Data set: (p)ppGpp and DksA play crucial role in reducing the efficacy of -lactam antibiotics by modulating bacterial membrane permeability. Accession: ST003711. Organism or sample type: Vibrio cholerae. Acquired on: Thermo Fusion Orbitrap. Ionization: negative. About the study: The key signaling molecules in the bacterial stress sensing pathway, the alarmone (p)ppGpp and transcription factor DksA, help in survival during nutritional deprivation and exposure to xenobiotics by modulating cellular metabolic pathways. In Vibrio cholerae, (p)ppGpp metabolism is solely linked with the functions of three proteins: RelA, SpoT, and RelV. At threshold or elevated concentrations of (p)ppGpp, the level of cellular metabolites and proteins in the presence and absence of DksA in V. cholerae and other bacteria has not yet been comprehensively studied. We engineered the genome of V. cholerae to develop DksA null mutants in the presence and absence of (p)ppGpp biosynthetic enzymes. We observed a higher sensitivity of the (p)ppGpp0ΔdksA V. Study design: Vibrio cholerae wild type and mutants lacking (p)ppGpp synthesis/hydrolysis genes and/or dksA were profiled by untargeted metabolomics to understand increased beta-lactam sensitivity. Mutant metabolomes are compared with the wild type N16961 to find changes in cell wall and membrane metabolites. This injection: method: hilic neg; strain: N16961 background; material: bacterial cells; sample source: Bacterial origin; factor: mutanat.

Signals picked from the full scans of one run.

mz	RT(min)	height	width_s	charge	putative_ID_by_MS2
127.0399	2.65	1.2e5	7	-
75.0086	2.65	9.4e4	55	-
115.0035	2.65	8.6e4	9	-
280.0365	2.65	8.4e4	19	-
88.0038	2.65	6.3e4	35	-
129.0556	2.65	6.1e4	60	-
279.0392	2.68	1.5e7	25	1
155.0097	2.68	1.1e7	7	1	C5H3N2O4-
111.0198	2.68	5.8e6	7	1
399.0794	2.68	3.6e6	5	1
135.0311	2.68	1.5e6	27	1	C5H3N4O-
162.8390	2.68	1.5e5	21	-
156.0068	2.68	8.8e4	5	-
89.0242	2.71	1.8e6	9	1
329.1104	2.71	2.0e5	9	1	C12H17N4O7-
430.1104	2.71	1.0e5	7	-
103.0399	2.71	8.6e4	7	-
243.0624	2.74	3.4e6	12	1
303.0835	2.74	3.2e5	9	1
289.0678	2.74	2.4e5	9	1
136.8915	2.74	1.5e5	37	-
227.1038	2.74	7.0e4	7	-
134.8945	2.77	5.3e5	35	-
518.1628	2.77	2.6e5	12	1
306.0580	2.77	2.5e5	9	1
324.0951	2.77	1.5e5	21	1	C12H14N5O6-
258.7643	2.77	8.5e4	21	-
332.6970	2.77	8.3e4	21	-
330.2036	2.77	7.9e4	12	1
256.7672	2.77	6.2e4	21	-
302.0663	2.80	1.3e6	30	1	C10H13ClN5O4-
326.1107	2.80	4.6e5	14	1
134.0471	2.80	2.3e5	16	1	C5H4N5-
231.0446	2.80	8.0e4	7	-	C8H11N2O4S-
215.1402	2.80	7.2e4	7	-
334.6942	2.80	6.7e4	21	-
312.0950	2.83	3.0e5	12	1	C11H14N5O6-
266.0897	2.83	1.8e5	14	1
286.1773	2.83	1.6e5	11	1	C13H24N3O4-
155.0348	2.83	6.9e4	12	-
274.0935	2.89	1.3e7	11	1	C11H16NO7-
549.1939	2.89	2.6e6	9	1	C22H33N2O14-
310.0701	2.89	1.5e6	11	1	C11H17ClNO7-
337.0890	2.89	3.5e5	12	1	C11H17N2O10-
348.0259	2.89	2.9e5	9	1
421.9585	2.89	1.1e5	11	1
587.1498	2.89	6.6e4	7	-
251.0787	2.92	1.7e5	27	1	Deoxyinosine, C10H12N4O4 [M-H]-
357.2145	2.92	1.6e5	12	1	C16H29N4O5-
374.0186	2.92	8.4e4	11	-
227.2017	2.95	1.7e5	199	-	C14H27O2-
218.1035	2.98	2.8e6	7	1
160.0614	2.98	7.1e5	7	-	C6H11NO4 [M-H]-
300.1818	2.98	4.6e5	7	1	C15H26NO5-
254.0802	2.98	4.2e5	7	-	C9H17NO5 [M+Cl]-
231.1351	2.98	4.1e5	7	1	C10H19N2O4-
256.0773	2.98	1.4e5	7	-
253.2175	2.98	1.4e5	211	-	C16H29O2-
493.2042	2.98	1.3e5	7	1	C20H33N2O12-
199.0377	2.98	8.4e4	7	-
229.1558	2.98	8.4e4	7	-
302.1723	2.98	7.0e4	9	-
152.9957	3.01	4.3e5	7	-
362.0843	3.01	1.8e5	9	1	C12H16N3O10-
131.0348	3.01	8.6e4	16	1
288.1567	3.03	1.2e5	9	-	C12H22N3O5-
116.0351	3.03	1.2e5	12	-	C4H6NO3-
343.1989	3.03	9.9e4	9	1
327.0948	3.03	9.8e4	5	-
147.0298	3.03	9.7e4	7	-
171.0298	3.03	8.8e4	7	-
485.2731	3.03	7.8e4	7	-
444.2466	3.03	7.0e4	7	-
74.0246	3.03	6.8e4	11	-
332.1829	3.03	6.2e4	7	-
128.0352	3.06	5.4e6	7	1	C5H6NO3-
146.0457	3.06	1.3e6	7	1
137.0355	3.06	1.0e6	7	1	C6H5N2O2-
185.0220	3.06	7.2e5	9	1	C4H10O6P-
177.0404	3.06	5.7e5	11	1	2-keto-3-deoxy-d-gluconic acid, C6H10O6 [M-H]-
105.0192	3.06	3.3e5	9	-	C3H5O4-
217.1194	3.06	2.4e5	7	1	C9H17N2O4-
201.9679	3.06	1.6e5	7	-
274.1410	3.06	1.5e5	9	-	C11H20N3O5-
244.1304	3.06	1.3e5	7	-	C10H18N3O4-
93.0456	3.06	1.2e5	7	-
87.0086	3.06	1.1e5	14	-
132.0301	3.06	8.6e4	7	-
255.2331	3.09	4.7e5	200	1	C16H31O2-
187.0975	3.09	1.5e5	9	1
149.0454	3.09	8.1e4	11	-
283.0686	3.12	4.8e5	9	1
283.2644	3.12	2.4e5	197	1
258.1461	3.12	1.1e5	11	1	C11H20N3O4-
110.0358	3.12	1.0e5	21	-
115.0763	3.12	8.8e4	168	-	C6H11O2-
121.0293	3.12	8.3e4	35	-
101.0606	3.12	6.4e4	161	-
414.9388	3.18	7.1e4	44	-
187.0724	3.24	5.0e5	14	1	Aceglutamide, C7H12N2O4 [M-H]-
341.0061	3.30	3.3e5	41	-
343.0034	3.30	1.2e5	41	1
645.0638	3.30	7.0e4	35	-
376.9829	3.36	6.8e4	44	-
218.1034	3.39	8.5e5	9	1
254.0802	3.39	1.5e5	7	-	C9H17NO5 [M+Cl]-
160.0614	3.42	2.1e5	7	1	C6H10NO4-
609.0873	3.48	8.8e4	35	-
152.9957	3.54	8.7e4	7	-	C3H6O5P-
305.0473	3.56	6.4e5	39	-
304.0536	3.56	2.3e5	39	-
351.0350	3.56	1.8e5	37	-
267.0737	3.59	1.3e7	37	1
535.1544	3.59	4.7e5	32	1	C20H23N8O10-
571.1311	3.59	3.0e5	35	1	C20H24ClN8O10-
365.0506	3.59	2.5e5	37	1
573.1103	3.59	1.9e5	34	1
135.0311	3.59	1.2e5	39	-
268.0710	3.62	1.9e5	37	-
330.0693	3.62	1.7e5	41	1	C10H12N5O8-
303.0503	3.65	2.0e6	39	-
306.0506	3.65	7.3e4	39	-
231.1351	3.71	9.6e4	12	-	C10H19N2O4-
150.0420	3.86	7.0e5	30	1	guanine, C5H5N5O [M-H]-
300.1818	3.86	1.1e5	14	1	C15H26NO5-
266.0898	3.89	1.0e5	35	1	C10H12N5O4-
215.0674	3.92	9.9e4	27	1
118.9306	3.95	6.5e4	41	-
143.1076	3.98	6.6e5	199	-	C8H15O2-
128.9594	3.98	6.8e4	53	-
138.0195	4.01	4.3e5	197	-
121.0293	4.01	8.5e4	160	-
137.0355	4.07	4.6e5	11	1	C6H5N2O2-
177.0404	4.07	1.4e5	37	1	2-keto-3-deoxy-d-gluconic acid, C6H10O6 [M-H]-
116.9284	4.07	1.0e5	44	-
92.9278	4.07	9.3e4	43	-
332.6970	4.07	7.7e4	48	-
278.0551	4.10	2.8e5	34	-
280.0522	4.10	8.8e4	34	1
258.7643	4.10	7.5e4	41	-
94.9249	4.10	6.1e4	41	-
108.9018	4.19	3.0e5	53	-
185.0220	4.19	2.1e5	9	1	C4H10O6P-
279.0391	4.19	1.8e5	16	1
243.0624	4.19	1.4e5	32	1	C9H11N2O6-
146.0457	4.24	5.2e5	11	1
242.0784	4.24	4.4e5	35	-
283.0783	4.30	1.9e5	41	1
110.8988	4.30	1.9e5	53	-
105.0192	4.30	1.2e5	51	-	C3H5O4-
117.0192	4.45	4.6e6	14	1
73.0293	4.45	4.2e5	14	1
273.0020	4.45	1.1e5	9	1
338.1095	4.45	1.1e5	11	1	C12H20NO10-
190.9519	4.45	8.8e4	12	-
99.0086	4.48	1.1e5	14	-
128.0352	4.54	1.6e6	9	1	C5H6NO3-
274.0934	4.54	9.5e4	7	-
349.1254	4.54	7.6e4	11	1
164.0716	4.60	1.7e6	43	1	C9H11NO2 [M-H]-
147.0450	4.63	7.3e4	41	-
220.0827	4.69	7.6e4	48	1
283.0687	4.72	1.1e5	12	-
130.0872	4.75	3.9e6	41	1	C6H12NO2-
228.0644	4.75	7.3e4	39	1
358.0143	4.75	6.2e4	32	-
256.0595	4.81	2.9e6	55	1	C8H15ClNO6-
318.0612	4.81	1.3e6	28	1
601.1530	4.81	8.9e5	27	1	C20H26ClN10O10-
279.0392	4.81	5.1e5	7	1
267.0737	4.81	5.0e5	7	1
215.0328	4.81	3.6e5	25	1
303.0503	4.81	1.7e5	7	-	C10H12ClN4O5-
274.0934	4.81	1.7e5	7	-	C11H16NO7-
391.9938	4.81	1.1e5	34	1
243.0624	4.81	8.2e4	7	-
465.9263	4.81	6.9e4	32	1
282.0846	4.95	6.6e6	30	1	Guanosine, C10H13N5O5 [M-H]-
356.0171	4.95	1.7e5	30	1
380.0616	4.95	1.7e5	30	1	C10H15N5O9P-
366.0458	4.95	1.2e5	30	1
565.1763	4.95	1.2e5	25	1	C20H25N10O10-
283.0819	4.95	8.1e4	25	1
150.0420	4.95	6.6e4	28	-
187.0724	4.98	2.7e5	7	1	Aceglutamide, C7H12N2O4 [M-H]-
358.1985	5.01	1.2e5	16	1
477.1729	5.13	7.4e4	7	1
92.9278	5.19	1.2e5	32	-
215.0674	5.19	8.3e4	9	-
160.8419	5.22	2.1e5	36	1
164.8360	5.22	7.3e4	36	-
94.9249	5.22	6.2e4	23	-
197.8079	5.25	1.5e5	25	-
195.8108	5.25	1.1e5	20	-
199.8050	5.25	6.8e4	21	-
173.0091	5.25	6.3e4	36	1	C6H5O6-
148.0436	5.28	7.5e5	18	1
227.1402	5.28	7.1e4	9	-
245.0433	5.37	2.4e6	9	1	C6H14O8P-
145.0141	5.37	1.7e5	11	-	C5H5O5-
318.9759	5.37	1.0e5	9	-
217.0484	5.43	1.5e5	18	-
344.1829	5.43	8.4e4	9	1	C15H26N3O6-
215.0329	5.52	5.6e6	7	1
279.0390	5.52	6.4e5	5	-
179.0561	5.52	6.4e5	16	1
160.8419	5.52	5.2e5	7	-
162.8390	5.52	5.2e5	7	-
267.0736	5.52	3.5e5	5	-
256.0594	5.52	3.1e5	7	-
134.8945	5.52	2.4e5	7	-
244.0828	5.52	1.8e5	7	-
164.8360	5.52	1.7e5	7	-
105.0192	5.52	1.3e5	43	-	C3H5O4-
282.0845	5.52	1.2e5	7	1
258.0565	5.52	1.2e5	7	-
155.0097	5.52	8.6e4	9	-
220.9710	5.52	8.3e4	7	-
258.7643	5.52	7.5e4	9	-
243.0623	5.52	7.3e4	5	-
136.8915	5.52	7.0e4	7	-
146.0457	5.52	6.8e4	7	-
332.6970	5.52	6.3e4	7	-
116.0715	5.55	2.1e6	14	1
143.0348	5.55	6.7e4	16	-
180.0666	5.58	8.1e5	12	1
89.0242	5.58	1.3e5	60	-
161.0454	5.58	7.5e4	18	-	C6H9O5-
185.0455	5.61	7.7e4	14	1
245.0433	5.64	1.4e6	12	1	C6H14O8P-
114.0559	5.64	1.4e6	12	1	C5H8NO2-
73.0293	5.64	8.1e4	28	-
197.8079	5.69	3.4e5	9	1
195.8108	5.69	2.6e5	9	-
160.8419	5.69	2.1e5	7	-
162.8390	5.69	2.1e5	7	-
134.8945	5.69	1.3e5	11	-
164.8360	5.69	6.1e4	9	-
217.0031	5.72	2.4e5	48	1
142.9751	5.75	3.3e5	62	1
201.0255	5.75	6.4e4	50	1
237.0617	5.78	3.2e5	18	1	C8H13O8-
132.9463	5.78	8.0e4	46	-
127.0011	5.81	1.2e5	60	-
101.0242	5.87	1.5e5	43	-	C4H5O3-
173.0091	5.87	1.1e5	9	-	C6H5O6-
129.0192	5.87	9.1e4	9	-
188.0564	5.87	7.7e4	9	-	C7H10NO5-
134.8945	5.87	6.9e4	11	-
174.0407	5.90	8.6e5	9	1
257.0781	5.90	1.6e5	9	1	C10H13N2O6-
147.0298	5.90	1.3e5	9	-	C5H7O5-
259.1301	5.93	1.2e5	11	1	C11H19N2O5-
403.5558	5.93	9.9e4	7	-
159.0774	5.93	9.2e4	9	-	C6H11N2O3-
304.9918	5.96	1.9e5	7	-
289.0179	5.96	7.1e4	7	-
382.5506	5.99	1.2e5	7	2
133.0141	6.02	1.8e7	14	1	C4H5O5-
115.0035	6.02	2.2e6	18	1	C4H3O4-
338.5442	6.02	2.6e5	7	2
71.0137	6.02	1.9e5	18	1
678.0958	6.02	1.1e5	7	-
318.0234	6.02	9.5e4	5	-	C7H13NO11P-
399.0465	6.02	7.9e4	7	-	C9H21O13P2-
88.0402	6.05	8.6e5	11	1
558.0647	6.05	3.3e5	7	1	C15H22N5O14P2-
369.0110	6.05	2.9e5	7	1
353.0370	6.05	1.2e5	7	-
308.9921	6.05	8.2e4	7	-
554.0202	6.05	7.7e4	5	-
717.2956	6.05	6.4e4	7	1
219.9785	6.05	6.2e4	11	-
191.0673	6.05	6.1e4	7	-
146.0458	6.08	4.0e7	9	1	C5H8NO4-
128.0352	6.08	4.6e6	9	1
102.0559	6.08	2.1e6	9	-
331.0551	6.08	1.3e6	7	1
606.0747	6.08	4.6e5	9	1
315.0812	6.08	2.5e5	7	1	C10H16N2NaO8-
245.1144	6.08	2.3e5	9	1
184.0017	6.08	1.5e5	9	1
147.0427	6.08	1.5e5	9	-
244.0230	6.08	9.5e4	9	-
293.0993	6.08	9.1e4	7	-
516.0643	6.08	8.3e4	7	-
101.0242	6.08	8.3e4	11	-
306.0767	6.08	8.1e4	7	-
168.0278	6.08	7.1e4	9	-
488.1622	6.11	1.6e6	7	1
132.0301	6.11	5.6e5	9	1	C4H7NO4 [M-H]-
247.0937	6.11	3.3e5	7	1	C9H15N2O6-
213.0170	6.11	2.2e5	9	-	C5H10O7P-
565.0480	6.11	2.2e5	7	1	Uridine diphosphate glucose, C15H24N2O17P2 [M-H]-
281.9693	6.11	2.1e5	7	-
380.0949	6.11	1.3e5	7	-
226.9963	6.11	9.6e4	7	-
257.0069	6.11	8.0e4	9	-
132.8677	6.11	7.5e4	11	-
173.0567	6.11	7.3e4	7	-
146.0242	6.11	6.9e4	7	-
96.9599	6.14	6.5e5	7	-
168.9907	6.14	6.2e5	11	1
511.1070	6.14	3.7e5	9	1
439.0765	6.14	3.0e5	7	-
118.0508	6.14	2.9e5	11	1	C4H8NO3-
318.0597	6.14	2.4e5	7	-	C8H17NO10P-
98.0246	6.14	2.3e5	11	1
475.1306	6.14	1.3e5	11	1
316.0441	6.14	1.1e5	7	-
268.9740	6.14	6.7e4	5	-
205.0354	6.14	6.3e4	14	-
474.1466	6.14	6.1e4	7	-
171.0063	6.17	2.4e6	11	1
341.1091	6.17	1.3e6	9	1
401.1302	6.17	9.4e5	9	1
346.0559	6.17	5.2e5	11	1	C10H13N5O7P-
595.6637	6.17	3.7e5	7	2
233.0780	6.17	3.5e5	9	1
513.1227	6.17	3.3e5	9	1	C15H30O17P-
341.0046	6.17	3.0e5	9	1
377.0857	6.17	3.0e5	9	1
571.1284	6.17	2.2e5	7	1	C17H32O19P-
338.9889	6.17	1.4e5	9	-	C6H13O12P2-
387.1146	6.17	1.4e5	9	1
101.0242	6.17	9.8e4	53	-	C4H5O3-
326.9797	6.17	7.4e4	7	-
323.0287	6.20	6.5e5	11	1
401.0257	6.20	2.9e5	9	1
399.0101	6.20	2.2e5	11	1	C8H17O14P2-
343.0202	6.20	1.6e5	11	-	C6H17O12P2-
305.0281	6.20	1.6e5	9	1	C7H14O11P-
275.0887	6.20	1.0e5	7	-
303.0124	6.20	1.0e5	11	-
363.0336	6.20	7.6e4	9	-
229.0120	6.22	3.2e6	11	1	C5H10O8P-
524.6265	6.22	3.4e5	7	-
459.0312	6.22	1.6e5	11	1	C10H21O16P2-
535.0846	6.22	1.5e5	9	2
211.0014	6.22	1.4e5	9	-
74.0246	6.22	1.2e5	11	-
243.0988	6.22	8.1e4	9	-
482.1023	6.22	8.1e4	7	-
217.0831	6.22	6.3e4	7	-
191.0197	6.25	1.7e6	23	1	Citric acid, C6H8O7 [M-H]-
300.0492	6.25	4.8e5	9	1
111.0086	6.25	1.5e5	21	1
138.9801	6.25	1.3e5	12	-	C2H4O5P-
326.9890	6.28	4.6e5	9	1	C5H13O12P2-
322.0448	6.28	4.1e5	9	1
145.0618	6.28	3.3e5	7	-	Glutamine, C5H10N2O3 [M-H]-
489.0418	6.28	2.5e5	7	1
431.0363	6.28	1.2e5	9	-
429.0207	6.28	1.1e5	9	1
415.0051	6.28	1.1e5	11	-
384.9945	6.28	1.0e5	9	-
324.9734	6.28	8.0e4	12	-
398.0261	6.28	6.1e4	9	-
154.9750	6.31	4.0e5	14	1
362.0509	6.31	2.1e5	9	1
289.0332	6.31	1.9e5	9	1
268.9835	6.31	1.6e5	11	1
266.9678	6.31	1.4e5	9	-
184.9857	6.31	1.3e5	12	-	C3H6O7P-
104.0352	6.31	1.1e5	9	-
252.9523	6.31	8.3e4	9	-
420.0218	6.31	6.8e4	9	-
259.0226	6.34	5.0e6	14	1
96.9695	6.34	4.9e6	14	1	H2O4P-
194.9465	6.34	1.8e6	11	1
356.9996	6.34	1.6e6	9	1	C6H15O13P2-
176.9359	6.34	1.0e6	9	-
78.9589	6.34	9.2e5	12	-
292.9237	6.34	5.0e5	9	-
519.0524	6.34	2.5e5	11	1
454.9765	6.34	1.9e5	9	1
232.9025	6.34	1.8e5	21	-
131.0461	6.34	1.5e5	11	-
330.8795	6.34	1.4e5	23	-
439.0861	6.34	1.2e5	11	1
428.8565	6.34	1.1e5	16	-
394.9554	6.34	1.0e5	12	1
196.8949	6.34	8.9e4	12	-
161.0455	6.34	8.4e4	11	-
492.9324	6.34	8.1e4	14	-
590.9096	6.34	6.9e4	11	-
236.9573	6.34	6.5e4	9	-
474.0785	6.37	1.4e5	9	-
305.0689	6.37	6.8e4	9	-
214.0487	6.40	4.3e6	9	1	C5H13NO6P-
312.0257	6.40	5.0e5	9	1	C5H16NO10P2-
349.9816	6.40	8.6e4	9	-
447.9585	6.40	6.9e4	9	-
460.2051	6.43	4.1e5	7	1	C18H30N5O9-
178.9726	6.43	7.1e4	27	-
389.1680	6.46	4.0e5	9	1	C15H25N4O8-
425.0809	6.49	7.5e4	9	-
338.9889	6.52	1.5e5	23	1	C6H13O12P2-
368.8354	6.52	6.6e4	18	-
274.1774	6.55	4.8e5	11	1	C12H24N3O4-
